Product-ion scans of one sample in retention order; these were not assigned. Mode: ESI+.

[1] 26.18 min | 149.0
strong (>30%): 116.6 134.5
medium (5-30%): 129.9 148.7

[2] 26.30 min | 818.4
strong (>30%): 488.7 491.2 505.6 637.7 738.6 771.4 782.7 799.3
medium (5-30%): 380.0 390.4 475.0 506.3 629.4 660.4 786.5
weak (<5%): 712.3 800.2

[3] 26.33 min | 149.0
strong (>30%): 116.6 134.3
medium (5-30%): 101.9 102.7 104.7 119.8 130.1 148.6
weak (<5%): 118.7 121.8 134.9

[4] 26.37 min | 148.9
strong (>30%): 116.7
medium (5-30%): 129.9 134.5 148.5
weak (<5%): 133.2

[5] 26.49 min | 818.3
strong (>30%): 412.7 492.6 506.1 697.4 701.2 785.2 799.8 818.3
medium (5-30%): 458.7 495.7 683.0 755.1 760.2

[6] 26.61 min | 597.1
strong (>30%): 193.6 298.3 305.4 386.5 417.5 465.8 485.2 578.9
medium (5-30%): 177.8 242.3 278.7 288.7 342.5 352.5 353.2 354.7 360.7 361.5 368.5 385.4 400.8 410.5 448.6 467.0 468.0 479.6 480.2 482.6 484.1 493.2 498.1 498.8 541.1 552.5 564.1 595.2

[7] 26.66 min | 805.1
strong (>30%): 413.1 414.1
medium (5-30%): 609.6 731.3

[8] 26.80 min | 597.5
strong (>30%): 305.6 354.6 361.6 417.8 466.8 541.3 578.9
medium (5-30%): 186.5 194.0 248.9 306.2 310.6 321.9 362.4 367.5 368.4 369.8 372.2 384.0 384.9 390.3 400.4 409.6 410.9 417.0 423.0 440.8 455.1 474.0 481.0 484.4 498.1 499.1 560.7 562.1 580.0

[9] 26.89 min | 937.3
strong (>30%): 589.3 607.3 627.3 645.3
medium (5-30%): 276.8 295.1 313.0 333.1 351.1 451.1 497.4 503.2 505.3 507.1 515.1 523.7 533.3 535.2 536.3 545.6 554.5 577.9 578.7 590.1 605.4 608.2 609.3 628.4 663.4 771.4 773.4 848.0 865.3 883.6 920.3 935.3

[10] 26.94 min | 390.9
strong (>30%): 149.0 166.7 278.7
medium (5-30%): 260.5
weak (<5%): 112.5 163.0 180.8 259.3

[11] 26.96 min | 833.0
strong (>30%): 284.7 298.4 354.8 358.7 386.7
medium (5-30%): 265.1 267.0 268.8 280.9 282.6 301.8 312.6 344.6 355.9 372.6 386.0 404.2 414.9 425.3 428.8 502.7 503.9 518.9 595.3
weak (<5%): 296.5 327.0 356.7 370.2 400.9 552.1 686.0 704.9 808.8

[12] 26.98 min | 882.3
strong (>30%): 490.8 492.0 707.0
medium (5-30%): 266.7 316.8 334.7 348.5 349.1 351.1 352.1 365.4 366.4 380.0 397.3 411.3 499.7 506.3 507.5 508.4 509.3 521.8 522.8 523.6 590.4 594.7 607.3 700.6 765.8 850.2
weak (<5%): 308.3 333.9 379.0 505.2 589.5 676.5 737.5

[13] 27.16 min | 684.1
strong (>30%): 358.4 428.9 488.4 571.2
medium (5-30%): 224.8 265.3 284.6 296.8 340.9 342.5 354.8 372.5 386.5 388.0 444.2 447.5 458.9 460.3 506.4 602.7 661.3
weak (<5%): 227.2 251.4 352.4

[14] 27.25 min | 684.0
strong (>30%): 358.6 428.8
medium (5-30%): 340.6 354.9 357.9 372.5 460.1
weak (<5%): 267.0 298.3 325.0 342.2 446.3

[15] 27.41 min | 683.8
strong (>30%): 342.3 358.6 428.8 460.3
medium (5-30%): 266.7 284.7 329.6 340.8 354.8 356.5 372.3 385.9 400.9 438.4 453.7 479.0 488.1 540.3 570.8 638.6 639.5

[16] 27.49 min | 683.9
strong (>30%): 358.5 428.8
medium (5-30%): 284.5 325.4 342.5 354.9 356.4 372.6 460.4
weak (<5%): 238.7 269.0 298.7 357.6

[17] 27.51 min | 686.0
strong (>30%): 358.6 359.5 428.8 429.8
medium (5-30%): 270.1 298.6 325.1 340.9 354.9 355.9 357.7 360.5 372.5 373.5 430.9 460.8 489.8
weak (<5%): 267.0 284.8 286.8 300.5 326.1 342.0 342.6 356.9 374.4 386.7 461.4 574.2

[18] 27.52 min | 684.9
strong (>30%): 358.6 428.8
medium (5-30%): 284.7 298.7 325.1 342.1 354.9 357.0 359.5 372.6 429.9 460.4
weak (<5%): 268.8 340.9

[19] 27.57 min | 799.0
strong (>30%): 595.2 719.2
medium (5-30%): 411.2 499.5 682.0 780.4
weak (<5%): 598.5

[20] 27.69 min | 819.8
strong (>30%): 428.7 432.0 672.7 760.5 801.0 818.0
medium (5-30%): 671.1 677.3

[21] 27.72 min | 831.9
strong (>30%): 284.5 298.1 325.0 354.9 506.0
medium (5-30%): 267.0 280.9 298.7 312.0 312.7 330.5 358.6 370.8 385.8 415.1 428.8 440.4 446.4 458.2 502.4 534.6 733.2

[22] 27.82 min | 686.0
strong (>30%): 358.5 359.5 428.9 429.9
medium (5-30%): 238.6 340.9 342.4 354.9 355.9 357.7 360.5 372.7 373.5 430.8 461.2
weak (<5%): 285.0 299.8 325.0 356.8 668.3

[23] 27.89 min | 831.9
strong (>30%): 298.5 354.8
medium (5-30%): 265.1 266.9 269.1 281.0 283.0 284.7 294.5 325.6 327.0 342.5 357.3 358.5 386.4 415.1 418.0 428.3 502.7 576.6
weak (<5%): 372.2 440.5 458.1

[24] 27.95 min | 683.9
strong (>30%): 358.5 428.8
medium (5-30%): 325.0 340.9 354.8 372.6 460.3
weak (<5%): 268.9 342.2

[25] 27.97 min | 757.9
strong (>30%): 220.9 282.3 297.9 298.7 344.6 358.5 372.6 428.9
medium (5-30%): 266.9 280.9 296.8 305.3 312.8 415.1 502.4

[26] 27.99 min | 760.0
strong (>30%): 298.6 299.6 503.8
medium (5-30%): 264.9 266.9 267.9 281.0 281.9 282.6 296.8 300.6 312.6 313.6 325.0 344.4 345.5 355.1 356.7 358.6 359.5 372.6 390.0 414.9 415.8 428.8 429.8 445.1 461.2 502.8 504.8
weak (<5%): 238.7 342.4 357.7 360.5 373.8 430.7

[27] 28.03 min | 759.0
strong (>30%): 298.5 358.5 502.8
medium (5-30%): 266.9 280.9 282.4 284.5 312.6 356.3 372.4 414.8 428.8
weak (<5%): 265.0 297.7 299.5 327.2 344.4 354.9 357.4

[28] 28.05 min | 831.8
strong (>30%): 298.4 354.8
medium (5-30%): 266.9 268.8 281.0 284.7 296.7 297.5 312.5 358.3 372.4 414.5 502.9
weak (<5%): 238.1 344.4 386.5

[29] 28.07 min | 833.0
strong (>30%): 284.7 298.6 354.8
medium (5-30%): 265.0 266.9 268.8 280.9 282.6 285.6 296.8 299.8 312.5 355.8 356.9 358.4 372.6 385.9 386.5 414.6 428.8 488.8 502.9
weak (<5%): 251.1 269.9 283.8 297.9 325.1 343.4 373.7 377.3 418.3 444.7

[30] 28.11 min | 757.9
strong (>30%): 205.4 238.6 266.5 267.2 298.6 312.6 327.4 342.2 358.3 372.6 429.0 592.6 647.0
medium (5-30%): 249.1 461.6 483.1 502.8 590.4

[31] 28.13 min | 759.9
strong (>30%): 298.6 299.6 358.6 503.8
medium (5-30%): 267.0 280.9 281.9 282.6 283.6 296.7 297.9 300.5 312.4 313.7 314.7 327.0 341.7 342.9 344.6 345.4 354.8 356.4 357.9 359.7 373.0 373.7 414.8 415.9 428.7 429.8 502.6 504.9
weak (<5%): 285.1 324.9 430.9 536.4

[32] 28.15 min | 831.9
strong (>30%): 354.8
medium (5-30%): 266.9 269.0 282.6 284.9 298.6 312.6 324.9 358.6 372.6 386.9 414.8 428.7 489.1 502.7 576.4
weak (<5%): 281.2 286.4 297.8 365.1 386.0 493.1 574.7

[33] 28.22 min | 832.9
strong (>30%): 298.7 354.9
medium (5-30%): 266.9 281.0 284.7 299.6 312.4 344.4 355.8 358.6 372.6 386.0 386.7 428.8 502.9
weak (<5%): 264.9 267.8 269.0 282.5 295.1 297.0 298.1 313.4 325.2 356.6 384.8 429.7 503.7

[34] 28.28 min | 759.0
strong (>30%): 281.0 298.5 312.5 358.5 428.8 502.8
medium (5-30%): 265.1 266.9 282.0 282.7 297.2 299.6 355.0 357.8 359.5 414.8 429.9 460.6 503.7
weak (<5%): 249.1 285.0 325.3 327.1 328.1 341.4 344.6 355.7 356.4 372.2 416.0 446.1

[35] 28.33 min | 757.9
strong (>30%): 298.6 358.3 428.8
medium (5-30%): 236.9 238.8 265.0 266.9 281.1 312.6 325.1 342.3 354.7 356.2 372.8 414.8 502.8 636.5
weak (<5%): 268.8 282.7 341.6 569.0

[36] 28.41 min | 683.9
strong (>30%): 358.5 428.9
medium (5-30%): 266.8 284.7 325.1 340.9 354.8 372.5 428.3
weak (<5%): 268.9 298.6 342.1 418.5 444.8 488.1 488.8

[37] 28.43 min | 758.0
strong (>30%): 298.6 428.7
medium (5-30%): 266.9 280.9 282.6 295.6 312.7 344.6 354.7 358.5 386.7 400.9 414.8 502.9
weak (<5%): 251.0 294.8 325.0 340.8 371.9 446.7 460.2

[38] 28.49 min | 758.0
strong (>30%): 298.5 502.7
medium (5-30%): 266.8 280.7 297.1 312.4 325.0 344.6 354.7 358.5 414.8 428.8 550.9 628.3 655.1 758.3
weak (<5%): 220.8 238.7 265.1 282.6 284.9 340.5 665.1

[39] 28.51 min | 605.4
strong (>30%): 493.2 549.2 595.0 596.0
medium (5-30%): 298.6 306.7 313.8 334.6 354.0 361.6 362.3 369.4 410.4 425.7 437.0 481.8 482.9 483.8
weak (<5%): 278.5 305.5 370.6 412.8 414.1 418.6

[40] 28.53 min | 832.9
strong (>30%): 298.6 354.8
medium (5-30%): 266.9 268.9 280.9 284.6 285.7 355.8 358.5 386.3 428.8 502.8
weak (<5%): 282.6 340.9 372.4 416.0

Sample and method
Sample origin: Pseudomonas aeruginosa
Mass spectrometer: LCQ Advantage
Preparation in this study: Culture extracts fractionated into seven fractions (A-G), each run in triplicate; LC-MS/MS on an LCQ Advantage ion trap.
Sample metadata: treatment: taurolithocholic acid (TLCA); strain: PA14
Title: Biofilm inhibitor taurolithocholic acid alters colony morphology, specialized metabolism, and virulence of Pseudomonas aeruginosa
